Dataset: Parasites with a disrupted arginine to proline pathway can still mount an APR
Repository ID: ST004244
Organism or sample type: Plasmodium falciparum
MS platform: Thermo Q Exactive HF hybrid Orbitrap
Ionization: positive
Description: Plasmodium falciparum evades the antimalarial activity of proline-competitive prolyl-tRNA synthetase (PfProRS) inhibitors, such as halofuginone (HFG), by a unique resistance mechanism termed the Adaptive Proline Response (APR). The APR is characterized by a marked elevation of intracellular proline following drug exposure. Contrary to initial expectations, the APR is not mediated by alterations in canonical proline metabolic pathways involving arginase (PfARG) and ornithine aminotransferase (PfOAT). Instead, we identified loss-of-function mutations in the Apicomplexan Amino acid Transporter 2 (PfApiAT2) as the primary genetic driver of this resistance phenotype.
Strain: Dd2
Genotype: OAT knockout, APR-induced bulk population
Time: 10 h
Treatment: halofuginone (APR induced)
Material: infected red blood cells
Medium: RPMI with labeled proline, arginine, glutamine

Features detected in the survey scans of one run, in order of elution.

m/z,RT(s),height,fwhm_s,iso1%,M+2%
102.128,465,8.8e5,3,-,-
87.044,465,8.5e5,3,-,-
612.324,465,8.1e5,3,34,-
86.060,465,6.9e5,2,-,-
284.009,465,5.6e5,2,8,-
158.027,465,1.7e6,3,-,-
242.925,466,1.6e6,1,-,-
180.904,466,1.9e6,1,-,-
216.923,467,7.1e5,1,-,-
164.165,467,6.0e5,3,15,-
522.355,467,5.9e5,4,-,-
153.077,467,5.7e5,1,-,-
288.289,467,5.7e5,31,-,-
327.322,467,1.8e6,4,17,-
130.159,467,6.1e5,11,-,-
560.311,467,5.6e5,3,28,-
124.087,467,8.3e5,8,-,-
198.185,467,3.1e6,4,-,-
100.076,467,2.4e6,2,-,-
158.922,467,2.2e6,1,-,-
368.850,468,4.9e5,3,-,-
108.084,468,1.8e6,1,-,-
190.912,468,1.0e6,1,-,-
390.832,468,5.9e5,3,-,-
452.853,468,4.9e5,3,-,-
210.089,468,4.4e5,8,11,11
378.900,468,1.3e6,5,6,7
278.880,468,1.2e6,7,-,-
300.862,468,1.2e6,5,-,-
338.860,468,9.7e5,4,-,-
219.023,468,7.8e5,3,-,-
135.067,468,7.8e5,1,-,-
384.866,468,5.4e5,4,-,-
322.844,468,4.9e5,3,-,-
248.891,468,3.1e6,3,2,7
316.878,468,1.8e6,5,-,-
270.873,468,9.4e5,5,-,-
446.887,468,8.8e5,4,9,8
212.852,468,6.8e5,1,-,-
287.010,468,4.1e5,3,-,-
197.041,469,1.4e6,3,-,-
148.060,469,1.2e6,2,-,-
310.912,469,1.0e6,8,6,8
244.923,469,6.8e5,8,-,-
192.024,469,4.5e5,3,-,-
190.912,469,2.0e6,1,-,-
182.902,469,6.4e5,8,-,-
468.827,469,4.4e5,6,-,-
462.861,469,7.8e5,6,8,-
174.896,469,2.7e6,1,-,-
124.923,469,2.1e6,2,-,-
264.865,469,2.1e6,2,-,-
174.938,469,1.7e6,8,3,7
148.060,469,1.4e6,3,6,-
198.876,469,8.5e5,2,-,-
316.836,469,6.0e5,6,-,-
88.058,469,4.1e5,3,-,-
106.951,470,2.3e6,3,-,-
332.852,470,1.5e6,6,2,19
213.015,470,1.2e6,3,-,-
135.067,470,9.5e5,2,-,-
234.997,470,8.3e5,3,-,-
102.128,470,7.5e5,2,-,-
400.839,470,5.9e5,6,-,-
416.813,470,5.5e5,5,-,-
250.971,470,5.3e5,3,-,-
286.847,470,5.1e5,6,-,-
302.984,470,4.9e5,3,-,-
370.808,470,4.1e5,4,-,-
318.958,470,4.1e5,3,-,-
394.874,470,1.3e6,6,7,-
326.886,470,1.2e6,6,5,-
294.854,470,5.3e5,6,-,-
212.852,470,2.4e6,2,-,-
248.891,470,2.3e6,3,-,-
264.865,470,2.1e6,3,-,-
158.964,470,1.9e6,3,-,-
198.876,470,1.0e6,4,-,-
354.834,470,7.2e5,6,-,-
252.045,470,7.2e5,5,10,6
546.823,470,4.1e5,4,-,-
190.912,470,3.1e6,4,2,16
174.896,470,2.6e6,3,-,-
426.822,470,5.1e5,3,-,-
206.886,471,1.6e6,3,3,22
410.848,471,1.1e6,4,6,19
342.860,471,1.0e6,4,4,22
348.826,471,9.6e5,4,-,-
478.835,471,8.2e5,4,10,21
290.847,471,8.1e5,3,-,-
280.839,471,7.9e5,5,-,-
494.809,471,5.5e5,3,-,-
260.897,471,1.1e6,6,4,-
187.225,471,9.8e5,1,-,-
214.850,471,5.3e5,4,-,-
176.894,471,4.1e5,3,-,-
102.128,472,7.5e5,3,-,-
158.027,472,1.5e6,2,-,-
216.085,472,8.6e5,8,-,-
153.077,473,1.2e6,2,-,-
104.107,473,3.5e6,3,6,-
198.185,473,3.0e6,4,-,-
196.170,473,2.1e6,4,-,-
248.891,473,1.8e6,4,-,-
150.112,473,8.3e5,1,6,-
188.068,473,5.9e5,4,-,-
548.311,474,3.8e6,4,26,-
532.337,474,1.2e6,3,27,5
187.225,474,1.2e6,4,-,-
616.298,474,4.5e5,4,30,-
172.094,474,6.1e5,4,10,-
216.922,474,4.3e5,1,-,-
150.112,474,9.3e5,3,-,-
104.107,474,2.4e6,2,-,-
158.922,475,2.5e6,2,-,-
106.951,475,1.1e6,1,-,-
255.097,475,1.2e6,4,11,-
123.056,475,6.4e5,4,6,-
198.185,476,3.1e6,2,1,-
100.076,476,2.3e6,4,-,-
164.128,476,5.5e5,6,-,-
158.964,476,1.8e6,9,-,-
106.951,476,9.5e5,5,-,-
216.923,476,4.2e5,1,-,-
124.087,476,8.5e5,6,-,-
196.170,476,2.3e6,3,-,-
100.076,477,2.6e6,2,-,-
216.085,477,7.2e5,4,-,-
141.000,477,4.9e5,2,-,-
496.339,477,4.2e5,4,33,-
122.925,477,1.9e6,3,-,-
210.089,477,5.0e5,4,14,-
144.982,477,6.8e5,23,-,-
210.089,478,5.1e5,1,-,-
196.170,478,2.4e6,2,-,-
232.917,478,1.2e6,3,-,-
124.087,478,8.8e5,1,-,-
153.077,478,4.9e5,2,-,-
195.088,478,4.1e5,10,-,-
117.102,479,4.1e5,2,-,-
198.185,479,3.5e6,5,-,-
100.076,480,2.6e6,1,-,-
102.128,480,8.5e5,11,-,-
124.087,480,8.5e5,1,-,-
210.089,480,5.9e5,2,-,-
187.225,480,1.2e6,15,-,-
118.065,480,5.0e5,18,-,-
141.000,480,5.1e5,4,-,-
164.930,481,3.2e6,1,-,-
100.076,481,2.5e6,1,-,-
196.170,481,2.5e6,3,-,-
122.925,481,7.6e5,3,-,-
210.089,481,5.4e5,3,-,-
153.077,481,4.3e5,1,-,-
370.052,481,7.4e5,6,12,-
198.185,482,3.4e6,1,-,-
90.977,482,2.3e6,3,-,-
348.070,482,2.0e6,6,11,-
158.922,482,8.4e5,2,-,-
144.982,482,7.2e5,3,-,-
164.930,483,2.6e6,2,-,-
100.076,483,2.6e6,4,-,-
124.087,483,8.2e5,4,-,-
144.982,483,6.7e5,3,-,-
120.102,484,9.3e5,2,-,-
198.185,484,3.5e6,6,-,-
90.091,484,5.2e5,4,-,-
194.115,484,4.4e5,3,-,-
575.098,484,1.0e6,2,19,16
367.030,485,6.2e5,4,-,-
559.124,485,1.7e6,2,14,15
403.028,485,5.8e5,7,-,-
537.142,486,3.2e6,5,-,-
523.164,486,8.0e5,5,-,-
152.037,486,5.3e5,5,-,-
132.066,486,1.3e6,4,-,-
302.114,487,1.4e6,5,-,-
775.239,487,1.1e6,4,29,-
131.118,487,9.9e5,6,-,-
99.091,487,7.0e5,4,-,-
124.795,487,6.3e5,3,-,-
370.164,487,5.0e5,3,-,-
119.301,487,4.4e5,3,-,-
238.062,487,4.3e5,4,-,-
351.057,487,2.1e6,6,-,-
715.302,487,1.7e6,3,31,11
543.150,487,1.5e6,7,-,-
781.248,487,1.3e6,4,30,-
753.257,487,1.0e6,3,27,-
216.922,487,7.5e5,1,-,-
119.300,487,5.6e5,3,-,-
419.044,487,5.2e5,4,-,-
538.146,487,4.7e5,5,-,-
124.796,487,4.2e5,4,-,-
158.027,487,2.2e6,1,-,-
216.085,487,1.2e6,9,-,-
141.000,487,7.9e5,20,-,-
261.101,488,4.6e5,1,-,-
285.065,488,1.0e6,6,-,-
277.070,488,6.5e5,3,-,-
